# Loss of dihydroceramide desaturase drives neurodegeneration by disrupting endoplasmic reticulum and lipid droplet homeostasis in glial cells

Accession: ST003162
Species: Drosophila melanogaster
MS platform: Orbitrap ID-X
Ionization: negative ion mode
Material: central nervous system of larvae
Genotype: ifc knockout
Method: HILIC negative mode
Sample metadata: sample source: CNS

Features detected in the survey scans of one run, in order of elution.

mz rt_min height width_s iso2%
123.056 7.93 2.1e3 15 -
253.066 7.93 2.1e3 8 -
505.990 7.96 1.9e4 11 -
112.052 7.96 6.0e3 31 -
284.911 7.96 5.9e3 13 -
351.038 7.96 4.1e3 11 -
108.020 7.96 3.2e3 21 -
274.981 7.96 2.7e3 10 -
112.004 7.96 2.6e3 33 -
107.050 7.96 2.1e3 33 -
184.983 7.99 1.1e4 8 -
527.959 7.99 6.5e3 13 -
275.053 7.99 4.3e3 11 -
125.900 7.99 3.8e3 29 -
124.040 7.99 2.9e3 17 -
351.048 7.99 2.6e3 13 -
115.040 7.99 2.4e3 17 -
170.997 7.99 2.4e3 23 -
146.025 7.99 2.1e3 25 -
114.936 8.02 7.7e3 10 -
226.942 8.02 6.1e3 13 -
426.023 8.02 4.2e3 15 -
93.008 8.02 3.5e3 12 -
143.035 8.02 3.4e3 21 -
162.893 8.02 3.2e3 11 -
370.979 8.02 3.2e3 10 -
139.051 8.02 3.0e3 17 -
159.894 8.02 2.2e3 17 -
263.475 8.02 2.2e3 15 -
160.893 8.02 2.1e3 55 -
83.025 8.05 2.5e4 10 -
191.020 8.05 5.5e3 27 -
93.000 8.05 5.3e3 86 -
206.968 8.05 4.8e3 15 -
106.041 8.05 4.0e3 44 -
137.036 8.05 3.8e3 10 -
107.934 8.05 3.5e3 10 -
120.057 8.05 3.5e3 31 -
118.041 8.05 3.3e3 8 -
129.056 8.05 3.1e3 23 -
282.963 8.05 3.0e3 15 -
164.072 8.05 2.9e3 111 -
304.945 8.05 2.5e3 15 -
68.014 8.09 1.5e4 116 -
293.176 8.09 6.3e3 90 -
83.024 8.09 6.3e3 54 -
136.051 8.09 4.3e3 82 -
117.019 8.09 4.1e3 10 -
130.051 8.09 4.0e3 13 -
158.036 8.09 3.9e3 23 -
402.011 8.09 3.4e3 8 -
166.957 8.09 2.7e3 10 -
115.051 8.09 2.4e3 23 -
129.030 8.09 2.3e3 19 -
167.036 8.09 2.1e3 76 -
131.035 8.09 2.1e3 71 -
110.036 8.09 2.0e3 50 -
260.125 8.09 2.0e3 8 -
94.013 8.12 4.1e3 21 -
172.063 8.12 3.8e3 90 -
144.020 8.12 3.2e3 42 -
111.056 8.12 3.2e3 40 -
87.045 8.12 2.8e3 25 -
86.025 8.12 2.5e3 34 -
74.025 8.15 2.2e4 56 -
157.052 8.15 1.2e4 23 -
159.031 8.15 6.2e3 10 -
173.494 8.15 5.0e3 55 -
142.051 8.15 4.6e3 10 -
141.030 8.15 4.3e3 25 -
172.958 8.15 4.3e3 13 -
102.020 8.15 4.2e3 21 -
154.947 8.15 4.1e3 15 -
155.046 8.15 3.5e3 23 -
162.031 8.15 3.5e3 21 -
116.934 8.15 3.3e3 19 -
112.040 8.15 2.8e3 46 -
98.967 8.15 2.7e3 53 -
123.056 8.15 2.5e3 17 -
94.992 8.15 2.4e3 25 -
165.030 8.15 2.3e3 12 -
217.021 8.15 2.2e3 19 -
93.001 8.18 2.4e4 25 -
98.025 8.18 2.2e4 13 -
255.229 8.18 9.1e3 29 -
114.936 8.18 7.0e3 13 -
135.045 8.18 6.7e3 36 -
107.025 8.18 5.6e3 65 -
128.034 8.18 5.5e3 25 -
147.030 8.18 5.0e3 17 -
160.025 8.18 4.5e3 25 -
611.145 8.18 4.4e3 8 -
125.036 8.18 4.0e3 36 -
171.067 8.18 4.0e3 111 -
174.951 8.18 3.8e3 50 -
148.051 8.18 3.6e3 31 -
235.954 8.18 3.3e3 13 -
171.103 8.18 2.8e3 65 -
100.040 8.18 2.7e3 23 -
143.108 8.18 2.7e3 27 -
129.019 8.18 2.6e3 10 -
153.030 8.18 2.5e3 23 -
240.871 8.18 2.3e3 44 -
187.098 8.18 2.1e3 55 -
156.041 8.18 2.0e3 17 -
143.915 8.18 2.0e3 13 -
134.036 8.18 2.0e3 32 -
144.975 8.21 4.9e3 35 -
102.056 8.21 4.5e3 40 -
107.934 8.21 4.4e3 10 -
68.013 8.21 3.9e3 76 -
124.040 8.21 3.0e3 32 -
96.009 8.25 4.9e3 46 -
166.973 8.25 4.6e3 10 -
117.019 8.25 4.3e3 40 -
244.952 8.25 2.3e3 8 -
115.051 8.25 2.2e3 10 -
294.916 8.28 3.6e3 15 -
142.041 8.28 3.3e3 27 -
170.997 8.28 3.1e3 13 -
129.019 8.28 2.8e3 27 -
133.041 8.31 4.4e3 29 -
142.051 8.31 4.4e3 11 -
129.056 8.31 3.0e3 17 -
73.029 8.31 2.0e3 32 -
234.924 8.34 1.5e4 192 -
96.959 8.34 1.1e4 13 -
157.052 8.34 8.7e3 49 -
272.934 8.34 7.6e3 32 -
125.900 8.34 4.1e3 25 -
105.046 8.34 2.8e3 27 -
162.982 8.34 2.6e3 25 -
94.030 8.34 2.3e3 23 -
470.881 8.34 2.3e3 10 -
394.885 8.34 2.1e3 23 -
122.025 8.34 2.0e3 32 -
138.935 8.37 4.1e3 10 -
282.953 8.37 3.4e3 13 -
314.890 8.37 2.1e3 11 -
114.056 8.40 4.8e3 17 -
214.933 8.40 3.7e3 11 -
350.908 8.40 2.8e3 28 -
74.994 8.40 2.7e3 19 -
132.057 8.40 2.2e3 8 -
74.025 8.44 1.7e4 11 -
191.017 8.44 8.2e3 13 -
360.950 8.44 8.0e3 23 -
132.020 8.44 5.9e3 23 -
392.877 8.44 4.1e3 21 -
147.030 8.44 2.8e3 15 -
358.907 8.44 2.6e3 15 -
156.895 8.44 2.2e3 21 -
139.051 8.44 2.1e3 15 -
123.056 8.44 2.0e3 23 -
760.904 8.44 2.0e3 8 -
372.890 8.47 6.2e3 53 -
162.893 8.47 3.6e3 31 -
137.035 8.47 3.3e3 17 -
448.899 8.47 3.2e3 23 -
170.997 8.47 3.2e3 30 -
196.936 8.47 2.9e3 19 -
116.934 8.47 2.9e3 13 -
144.057 8.47 2.4e3 17 -
107.050 8.47 2.4e3 25 -
550.833 8.47 2.1e3 34 -
274.882 8.50 2.0e4 28 -
350.914 8.50 1.7e4 21 -
175.960 8.50 1.1e4 51 -
350.911 8.50 5.7e3 40 -
442.018 8.50 3.5e3 9 -
196.926 8.50 3.3e3 15 -
108.020 8.50 3.1e3 11 -
142.041 8.50 2.8e3 17 -
351.924 8.50 2.4e3 47 -
81.046 8.50 2.2e3 34 -
162.031 8.50 2.1e3 19 -
155.046 8.50 2.1e3 11 -
239.932 8.50 2.0e3 46 -
138.935 8.53 6.6e3 65 -
111.009 8.53 3.4e3 13 -
200.953 8.53 3.3e3 59 -
136.051 8.53 2.9e3 25 -
159.894 8.53 2.3e3 19 -
143.035 8.53 2.0e3 19 -
78.959 8.56 2.5e4 76 -
176.961 8.56 1.0e4 82 -
548.869 8.56 8.8e3 69 -
74.994 8.56 2.4e3 19 -
702.843 8.56 2.3e3 34 -
136.040 8.56 2.2e3 17 -
112.040 8.56 2.1e3 17 -
139.051 8.56 2.0e3 11 -
526.886 8.59 2.6e4 21 -
272.924 8.59 6.0e3 38 -
112.051 8.59 5.0e3 28 -
114.056 8.59 4.8e3 27 -
116.025 8.59 4.3e3 19 -
76.970 8.59 3.5e3 11 -
196.935 8.59 2.8e3 13 -
111.056 8.59 2.8e3 28 -
